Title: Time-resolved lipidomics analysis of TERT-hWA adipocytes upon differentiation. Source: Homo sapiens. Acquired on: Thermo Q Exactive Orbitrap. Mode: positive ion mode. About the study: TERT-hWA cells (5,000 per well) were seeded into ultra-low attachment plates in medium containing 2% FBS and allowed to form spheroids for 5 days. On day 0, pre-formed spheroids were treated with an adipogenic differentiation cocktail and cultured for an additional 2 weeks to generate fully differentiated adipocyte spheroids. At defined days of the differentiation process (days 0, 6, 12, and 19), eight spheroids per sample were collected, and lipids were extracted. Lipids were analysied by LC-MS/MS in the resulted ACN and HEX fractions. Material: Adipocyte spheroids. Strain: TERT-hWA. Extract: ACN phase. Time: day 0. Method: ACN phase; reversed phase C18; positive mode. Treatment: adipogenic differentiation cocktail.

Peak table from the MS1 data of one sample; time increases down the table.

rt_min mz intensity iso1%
20.52 385.2924 4.3e4 -
20.57 379.2529 4.4e4 -
20.61 329.2302 7.0e4 -
20.61 845.8002 5.1e4 -
20.65 848.7697 1.0e5 -
20.65 853.7265 9.8e4 58
20.65 974.8149 6.9e4 -
20.65 319.2845 5.4e4 -
20.65 456.2302 5.4e4 -
20.65 888.7657 4.1e4 -
20.70 762.8207 7.4e4 -
20.70 601.4721 4.6e4 -
20.74 895.7159 8.1e4 -
20.74 381.3411 4.9e4 -
20.74 582.5941 4.5e4 -
20.74 665.4613 4.5e4 -
20.79 590.3976 5.1e4 -
20.79 279.1935 3.9e4 -
20.83 735.5400 1.1e5 75
20.83 830.8083 5.8e4 -
20.83 954.7564 4.9e4 -
20.83 693.8371 4.9e4 -
20.83 377.2688 4.1e4 -
20.88 896.7982 1.1e5 -
20.92 849.7739 7.7e4 -
20.92 886.7687 6.4e4 -
20.92 560.4236 4.6e4 -
20.92 336.2384 4.5e4 -
20.92 334.2952 4.3e4 -
20.92 568.3254 3.9e4 -
20.96 352.1031 6.4e4 -
20.96 310.9132 6.2e4 -
20.96 253.1049 5.2e4 -
20.96 350.2178 4.5e4 -
21.01 684.8040 8.2e4 -
21.01 796.7400 6.2e4 -
21.01 801.6950 6.0e4 -
21.01 400.9032 4.8e4 -
21.01 556.9441 4.7e4 -
21.05 287.9617 4.6e4 -
